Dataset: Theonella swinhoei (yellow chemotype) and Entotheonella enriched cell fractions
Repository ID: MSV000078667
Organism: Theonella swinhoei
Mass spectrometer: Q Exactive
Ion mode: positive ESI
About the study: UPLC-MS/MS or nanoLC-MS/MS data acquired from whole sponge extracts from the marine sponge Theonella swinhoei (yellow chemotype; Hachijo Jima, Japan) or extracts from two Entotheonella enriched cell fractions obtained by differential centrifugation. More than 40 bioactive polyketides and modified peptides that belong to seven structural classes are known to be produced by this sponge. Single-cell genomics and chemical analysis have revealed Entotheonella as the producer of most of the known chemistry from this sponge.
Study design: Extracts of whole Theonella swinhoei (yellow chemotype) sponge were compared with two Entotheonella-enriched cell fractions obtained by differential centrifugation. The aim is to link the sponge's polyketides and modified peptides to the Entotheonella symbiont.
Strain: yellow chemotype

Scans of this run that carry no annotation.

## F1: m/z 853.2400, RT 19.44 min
73.0469:214 91.0572:999 92.0369:78 92.0563:31 93.0541:27 105.0723:35 120.9499:25 167.0543:196 223.0621:36 224.0614:30 225.0403:92 226.0404:27 227.0188:25 227.0387:30 268.9750:44 285.0070:306 286.0073:130 287.0047:111 299.0591:304 300.0603:164 301.0564:106 303.0163:34 355.0665:106 356.0672:37 357.0633:46 359.0235:216 360.0250:129 361.0228:31 393.9817:26

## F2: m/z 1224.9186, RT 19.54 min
92.0448:127 95.0849:47 137.1105:29 214.1616:35 307.2597:37 309.2755:999 310.2787:197 358.0782:30 682.9292:34 971.7296:46

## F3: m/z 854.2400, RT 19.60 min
73.0469:134 75.0439:21 91.0572:999 93.0539:49 93.0601:20 105.0725:35 109.0339:21 167.0537:140 169.0505:25 223.0623:88 225.0408:97 226.0397:28 239.0904:23 268.9760:36 285.0067:327 286.0078:125 287.0038:181 288.0050:38 299.0595:259 300.0589:178 301.0563:155 355.0640:42 356.0670:38 357.0628:84 359.0253:140 360.0261:101 361.0231:119 362.0216:38 425.1923:23 563.6547:25

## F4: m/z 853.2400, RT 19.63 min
73.0470:210 91.0572:999 92.0565:63 92.0613:25 93.0542:55 105.0725:66 167.0540:176 168.0545:64 223.0618:91 224.0619:21 225.0410:171 226.0402:26 239.0918:30 268.9776:24 285.0067:397 286.0073:203 287.0044:120 299.0593:309 300.0600:124 301.0566:157 303.0193:63 355.0666:96 356.0650:75 357.0642:64 359.0259:216 360.0267:120 361.0242:95

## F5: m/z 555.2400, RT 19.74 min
87.0438:26 89.0595:88 91.0573:125 109.0756:22 110.0708:34 133.0849:27 167.0544:23 171.1364:36 223.0617:57 224.0621:32 225.0406:43 255.2295:999 256.2327:198 257.2356:23 285.0070:77 286.0064:49 287.0050:39 298.2706:35 299.0596:66 300.0595:44 301.0571:49 355.0666:34 356.0672:65 357.0630:34 359.0255:27 360.0254:26 361.0226:34

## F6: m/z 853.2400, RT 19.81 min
73.0469:147 91.0572:999 92.0368:47 92.0565:61 92.0612:29 93.0363:29 93.0540:68 105.0728:32 167.0542:222 168.0543:23 223.0619:80 224.0624:22 225.0406:154 225.0602:22 226.0428:56 239.0930:32 268.9761:55 285.0072:428 286.0074:194 287.0048:128 299.0262:29 299.0586:319 300.0588:145 301.0564:107 303.0175:48 304.0180:21 355.0665:113 356.0685:83 357.0652:31 359.0244:193 360.0278:109 361.0221:88

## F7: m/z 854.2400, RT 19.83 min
73.0469:193 91.0571:999 92.0565:50 93.0538:52 167.0540:210 225.0409:142 226.0396:46 239.0916:42 268.9779:28 285.0070:328 286.0072:146 287.0042:191 299.0588:272 300.0583:152 301.0553:166 355.0644:119 357.0638:43 359.0248:161 360.0240:99 361.0217:127 565.9171:31 657.7385:32

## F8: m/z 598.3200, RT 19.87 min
283.2610:23 295.0957:27 307.2599:185 308.2639:27 309.2758:999 310.2790:192

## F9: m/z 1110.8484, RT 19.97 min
81.0700:52 95.0852:49 239.1607:54 283.2604:999 284.2637:226 307.2606:69 309.2756:462 310.2824:42 397.3322:34 439.2010:48 459.3812:42 495.2617:75 508.6957:35 756.2819:38 1083.2803:38

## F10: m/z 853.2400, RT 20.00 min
73.0468:225 85.9429:21 91.0572:999 92.0566:69 92.0612:24 93.0538:31 105.0725:37 167.0541:213 169.0512:29 223.0615:85 224.0626:25 225.0398:137 226.0416:39 227.0387:30 268.9766:22 269.9760:22 285.0065:383 286.0075:201 287.0062:141 299.0581:277 300.0595:203 301.0563:71 303.0177:42 342.9955:28 355.0649:136 356.0690:41 357.0638:42 359.0242:174 360.0261:179 361.0237:97

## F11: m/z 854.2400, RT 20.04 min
73.0470:196 91.0572:999 92.0566:51 93.0538:81 167.0536:155 223.0623:36 225.0408:189 239.0920:46 285.0060:400 286.0067:147 287.0045:185 299.0584:287 300.0584:153 301.0590:125 355.0648:65 357.0650:61 359.0247:55 360.0264:64 361.0229:166 362.0197:42 428.4646:38 491.1875:36 499.0756:32 634.2794:46 732.1931:41

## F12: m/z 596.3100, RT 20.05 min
199.1308:40 255.2295:78 283.2593:43 307.2590:346 309.2396:32 309.2755:999 309.3258:40 310.2768:31 310.3067:337 311.3102:125 327.3329:36 517.3661:47

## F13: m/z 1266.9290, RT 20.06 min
89.0595:47 95.0851:209 109.1004:44 121.1008:42 133.0009:35 135.1156:45 173.7953:41 187.7957:37 307.2607:224 309.2756:999 310.2795:256

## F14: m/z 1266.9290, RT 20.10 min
92.0368:83 95.0851:190 97.1005:38 107.0842:31 109.1009:32 123.1164:38 132.8930:35 135.1148:31 307.2603:250 308.2648:37 309.2760:999 310.2799:265 370.2713:36 607.9211:34 644.0398:36 686.3175:37 909.2399:45

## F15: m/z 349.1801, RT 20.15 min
89.0595:45 143.0513:167 185.0615:999 186.0649:121 187.0562:37

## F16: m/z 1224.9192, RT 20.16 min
87.9740:24 92.0440:115 95.0852:50 97.1010:22 109.1005:33 135.1159:29 138.9841:21 176.8328:23 309.2758:999 310.2790:208 350.1104:26 638.6477:25 641.9700:28 744.3187:26 1066.3081:26

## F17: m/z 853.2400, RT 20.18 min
73.0468:175 91.0571:999 92.0438:46 167.0539:224 225.0404:160 285.0075:363 286.0071:106 287.0035:66 299.0581:350 300.0609:166 301.0549:45 355.0660:106 356.0692:88 359.0250:202 360.0250:80 361.0208:79 755.5565:55 775.0682:49

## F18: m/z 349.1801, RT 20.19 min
143.0513:174 185.0615:999 186.0647:125 187.0563:50

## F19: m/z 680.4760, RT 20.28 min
57.0702:70 383.1364:121 384.1396:20 439.1399:25 439.1996:539 440.2016:176 495.2610:999 496.2644:396 497.2693:71 551.3258:94 552.3264:21

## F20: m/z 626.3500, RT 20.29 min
179.0927:56 199.1310:61 233.2224:56 239.1616:98 283.2590:68 309.2765:999 310.2785:268 313.2705:89 342.9940:55 359.0256:78 438.4945:68 495.2582:60

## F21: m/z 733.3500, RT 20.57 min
307.2601:359 308.2631:136 309.2756:999 310.2789:341 311.2819:56 589.5176:65 590.5166:101 591.5266:77 592.5274:31 647.5157:170 648.5208:61 660.5486:40

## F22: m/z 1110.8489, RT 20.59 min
95.0850:52 206.8672:42 283.2602:999 284.2633:224 285.9107:53 309.2755:549 314.9370:49 495.2570:52 1005.8385:56

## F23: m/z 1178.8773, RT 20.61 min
83.0853:47 93.0694:20 95.0852:127 97.1007:30 109.1004:29 121.1003:28 135.1152:23 307.2598:80 308.2642:21 309.2758:999 310.2791:320 311.2816:50

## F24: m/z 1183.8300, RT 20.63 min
92.0040:33 92.0452:66 95.0850:54 107.0850:32 109.1003:45 271.9542:34 309.2756:999 310.2793:434 311.2834:50 391.7797:38 974.9491:38 992.9777:38 1183.8246:333

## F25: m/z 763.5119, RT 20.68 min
59.0607:419 60.0446:155 101.0705:999 226.2431:27

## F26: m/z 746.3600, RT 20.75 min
265.2499:177 283.2617:48 298.3040:38 299.0571:38 301.2083:172 307.2599:46 309.2751:176 313.2684:58 339.2881:44 377.1726:48 415.2173:305 427.2186:530 449.2015:53 470.2592:55 480.2413:137 484.5445:36 492.2417:522 523.6791:41 549.4855:45 603.5303:999 604.5331:660 605.5340:164 705.4385:305

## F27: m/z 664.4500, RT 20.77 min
307.2605:225 308.2642:30 309.2758:545 310.2785:121 329.3382:21 383.1377:34 439.1986:221 440.2034:89 473.3126:21 495.2610:999 496.2653:423 497.2658:22 523.4684:28 547.8737:21 551.3219:290 552.3292:122 575.0296:25 607.3800:35

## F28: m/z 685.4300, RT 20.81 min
307.2604:393 308.2631:102 309.2757:999 310.2796:208 685.4287:532

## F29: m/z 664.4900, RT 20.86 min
307.2604:269 308.2630:48 309.2757:781 310.2793:166 311.2846:34 383.1355:42 439.1996:249 440.2023:32 495.2611:999 496.2637:393 497.2693:75 523.4664:48 551.3225:260 552.3222:141 607.3871:28 608.3882:21

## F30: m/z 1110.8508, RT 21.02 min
78.9661:22 81.0701:39 81.9433:28 83.0857:31 92.0368:49 95.0851:38 212.7579:27 283.2607:999 284.2639:165 309.2757:516 310.2783:173 482.1684:39 490.7467:33 627.5792:33 650.7828:33 695.5992:33

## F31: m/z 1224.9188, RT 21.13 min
89.0594:28 95.0851:103 97.1010:28 109.1008:27 309.2757:999 310.2797:196 310.3107:23 945.4938:20 1121.7935:26

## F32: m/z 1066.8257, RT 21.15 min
83.0856:55 138.0115:55 148.9936:52 197.1574:54 199.1291:63 256.3069:51 277.9405:69 278.0231:51 281.2448:127 283.2608:999 284.2627:78 309.2751:720 310.2785:128

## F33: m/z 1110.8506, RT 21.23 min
78.8930:64 95.0852:85 129.0782:61 224.2271:60 283.2604:999 284.2634:140 309.2748:613 445.9749:62 738.1276:73

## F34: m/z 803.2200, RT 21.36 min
149.0219:66 150.0251:28 171.0039:195 189.0143:318 301.1383:744 302.1419:131 413.2625:999 414.2659:274

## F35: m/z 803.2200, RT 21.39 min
149.0223:60 150.0253:35 171.0038:201 189.0143:291 190.0171:35 301.1382:758 302.1416:131 413.2623:999 414.2655:244

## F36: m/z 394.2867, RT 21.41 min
57.0702:117 58.0735:27 71.0857:153 72.0890:39 149.0221:999 150.0254:552 151.0270:75 167.0325:30

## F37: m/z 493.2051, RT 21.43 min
57.0703:80 71.0856:264 105.0330:999 145.0148:85 196.9732:77 214.9826:78 216.9783:55 224.9674:126 226.9639:65 240.9617:131 242.9780:229 252.9731:59 258.9724:91 266.9568:218 268.9568:232 286.9648:198 288.9638:63 384.9567:56 487.3175:70

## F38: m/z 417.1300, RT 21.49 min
57.0703:220 71.0857:263 85.1008:27 105.0328:190 149.0220:48 173.9835:20 196.9727:630 197.9761:32 198.9678:176 212.9821:27 214.9622:38 214.9829:999 215.9861:83 216.9786:304 219.9884:886 220.9910:106 221.9836:344 228.9986:23 235.0232:30 237.9989:667 239.0019:32 239.9940:199 263.0558:32

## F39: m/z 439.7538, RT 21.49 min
71.0857:999 72.0889:37 87.0438:44 105.0331:581 106.0363:35 115.0739:36 145.0147:26 149.0224:118 159.0291:33 177.0435:23 196.9720:41 203.9966:45 214.9833:93 216.9784:24 235.0242:131 247.0246:36 249.0397:89 257.0086:112 263.0547:90 291.0866:31 319.0088:197 321.0036:83 328.9701:32 337.0190:57 344.9876:189 345.9911:33 346.9836:95 379.6765:25

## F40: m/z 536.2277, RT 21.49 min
57.0702:47 71.0859:94 91.0571:54 105.0330:999 106.0365:53 147.0104:25 159.0297:54 167.0540:44 214.9831:49 216.9783:37 224.9673:211 226.9625:118 227.9640:25 240.9604:167 242.9559:50 242.9615:44 242.9792:191 243.9818:25 244.9725:91 246.9733:31 249.0403:54 252.9735:36 253.0355:29 258.9729:48 260.9664:44 262.9834:31 268.9574:308 269.9608:30 270.9521:137 286.9674:250 288.9637:155 290.9575:25 299.0588:138 301.0573:29 344.9756:41 445.9087:27

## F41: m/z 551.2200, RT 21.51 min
57.0703:60 66.9465:37 71.0857:173 105.0821:46 131.0090:38 149.0226:92 193.2189:42 239.9542:228 257.9646:69 285.9462:600 287.9416:204 303.9573:999 304.9616:49 305.9528:255 343.0375:49 529.7896:46 532.9713:49

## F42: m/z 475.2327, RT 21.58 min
56.9652:69 57.0702:46 71.0856:38 85.1010:32 86.0959:48 88.0507:36 88.0755:999 146.1026:29 168.1899:30 197.0105:149 205.1094:65 215.0206:138 222.8190:31 222.9886:222 223.1198:45 240.9745:39 240.9998:554 270.0138:29 304.8846:31 309.1349:113 310.1397:40 327.1443:67 335.1124:64 353.1253:211

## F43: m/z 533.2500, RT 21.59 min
214.9818:61 222.9889:234 224.9675:207 235.9743:242 240.9625:103 240.9997:641 242.9781:297 249.0390:81 252.9727:60 253.9852:194 258.9714:53 260.9869:86 263.0547:215 265.9585:73 266.9563:298 268.9562:875 269.9609:55 281.9798:52 286.9663:731 287.9694:48 291.0877:44 309.1353:46 335.1122:381 336.1171:87 353.1241:999 354.1284:103
